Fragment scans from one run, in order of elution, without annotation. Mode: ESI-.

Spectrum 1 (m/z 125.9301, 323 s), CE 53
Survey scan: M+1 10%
64.0752 (498), 65.9860 (482), 97.9197 (545), 125.9304 (999)

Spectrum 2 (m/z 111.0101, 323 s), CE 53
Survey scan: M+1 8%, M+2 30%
55.4663 (843), 60.6026 (955), 64.6376 (935), 67.9890 (999), 80.2852 (933)

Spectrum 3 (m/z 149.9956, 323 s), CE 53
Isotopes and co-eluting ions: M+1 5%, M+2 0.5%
63.0290 (80), 65.9986 (158), 70.9139 (84), 91.9926 (129), 106.8510 (101), 108.0216 (999)

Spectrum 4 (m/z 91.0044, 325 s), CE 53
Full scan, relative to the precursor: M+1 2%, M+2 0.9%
51.7933 (816), 56.8003 (944), 87.5397 (999)

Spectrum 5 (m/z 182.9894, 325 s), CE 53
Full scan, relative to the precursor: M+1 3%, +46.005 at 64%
68.9959 (999), 112.9871 (275)

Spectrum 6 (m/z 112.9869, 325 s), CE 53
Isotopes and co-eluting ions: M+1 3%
68.9958 (999), 112.9870 (45)

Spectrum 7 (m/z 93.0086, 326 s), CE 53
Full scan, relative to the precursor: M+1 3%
65.0148 (777), 81.9990 (253), 87.8878 (240), 93.0105 (999)

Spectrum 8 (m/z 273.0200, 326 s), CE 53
68.9959 (999), 72.9835 (289), 89.0251 (437), 106.9923 (248)

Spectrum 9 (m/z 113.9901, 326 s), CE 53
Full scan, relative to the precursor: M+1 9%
53.9844 (203), 56.9426 (186), 68.9959 (280), 69.9993 (447), 79.0924 (239), 82.9979 (242), 91.9920 (999)

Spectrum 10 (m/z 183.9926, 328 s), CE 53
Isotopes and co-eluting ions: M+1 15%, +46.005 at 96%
68.9958 (999), 69.9992 (589), 91.9913 (102), 112.9872 (149), 113.9907 (260)

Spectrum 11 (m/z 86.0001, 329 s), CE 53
56.1019 (77), 63.5311 (76), 66.2180 (77), 71.9046 (78), 75.1902 (89), 79.8928 (82), 86.0002 (999)

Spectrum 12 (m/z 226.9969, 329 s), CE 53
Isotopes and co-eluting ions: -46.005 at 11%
59.0217 (435), 91.9918 (999), 94.8987 (454), 124.0255 (511), 149.1305 (563), 175.0343 (480)

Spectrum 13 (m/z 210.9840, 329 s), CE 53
50.5575 (726), 56.7139 (851), 68.9959 (999), 71.9329 (739), 72.2855 (813), 96.2035 (876), 182.5787 (899), 198.9837 (977), 201.7432 (850)

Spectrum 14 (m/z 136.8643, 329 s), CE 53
62.8445 (328), 74.8987 (290), 91.9926 (433), 136.8647 (999)

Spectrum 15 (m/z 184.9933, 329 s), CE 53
53.0205 (265), 68.9958 (999), 72.9326 (278), 73.0626 (249), 101.8832 (247)

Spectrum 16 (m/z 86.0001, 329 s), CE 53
57.8778 (999)

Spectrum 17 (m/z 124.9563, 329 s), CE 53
60.6494 (107), 61.3895 (119), 65.7558 (124), 89.5083 (128), 96.9611 (999), 106.1147 (124)

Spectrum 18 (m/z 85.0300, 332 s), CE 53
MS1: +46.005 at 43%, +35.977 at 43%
51.2012 (928), 59.9655 (934), 68.6195 (999)

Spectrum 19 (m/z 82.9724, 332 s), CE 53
50.3064 (991), 51.5704 (828), 63.4811 (999), 70.9272 (991)

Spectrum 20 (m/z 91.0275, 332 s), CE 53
89.2047 (999)

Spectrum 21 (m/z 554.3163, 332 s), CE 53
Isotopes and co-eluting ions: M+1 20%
79.9579 (999), 91.9920 (168), 157.1154 (153), 239.8296 (189), 257.7246 (153), 336.2898 (191), 501.4306 (186), 554.3215 (834)

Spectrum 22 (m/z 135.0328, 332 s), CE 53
65.0146 (658), 75.0880 (329), 89.0252 (857), 91.9895 (403), 92.0263 (999), 135.0329 (823)

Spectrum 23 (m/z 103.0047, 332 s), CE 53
50.9655 (371), 59.0138 (999), 62.1019 (470), 73.2353 (435), 79.6018 (449), 91.9922 (774), 100.1541 (465), 100.7271 (501)

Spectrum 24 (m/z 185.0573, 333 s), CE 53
63.9273 (322), 68.9958 (999), 89.0853 (354), 91.9906 (573), 110.1117 (318), 145.8716 (328)

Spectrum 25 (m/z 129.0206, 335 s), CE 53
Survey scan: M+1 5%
51.9619 (135), 54.5670 (140), 84.9437 (389), 85.0300 (999), 86.7099 (187), 97.3891 (186), 120.5419 (164)

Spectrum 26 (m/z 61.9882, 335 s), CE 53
61.9883 (999)

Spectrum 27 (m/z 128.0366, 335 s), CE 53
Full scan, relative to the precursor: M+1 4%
56.5747 (187), 57.1348 (210), 66.2594 (164), 80.0589 (211), 102.1088 (185), 104.4991 (204), 128.0365 (999)

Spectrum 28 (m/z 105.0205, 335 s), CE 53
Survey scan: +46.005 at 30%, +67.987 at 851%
59.0139 (174), 72.9935 (289), 75.0092 (308), 91.9921 (107), 101.9136 (96), 105.0205 (999)

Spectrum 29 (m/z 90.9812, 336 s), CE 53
54.3141 (976), 72.6496 (999), 80.9099 (801)

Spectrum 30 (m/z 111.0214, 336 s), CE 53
51.5757 (678), 57.4494 (603), 57.6835 (656), 60.2506 (999), 66.2260 (671), 78.2300 (787), 81.6811 (657)

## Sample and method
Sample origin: Mus musculus
MS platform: Thermo Q Exactive Orbitrap
Sample: treatment: vehicle (saline); time: 4 h after injection; material: duodenum intestinal content; chromatography: HILIC; Merck SeQuant ZIC-HILIC (150 x 2.1 mm, 5 µm); treatment group: Vehicle
Dataset: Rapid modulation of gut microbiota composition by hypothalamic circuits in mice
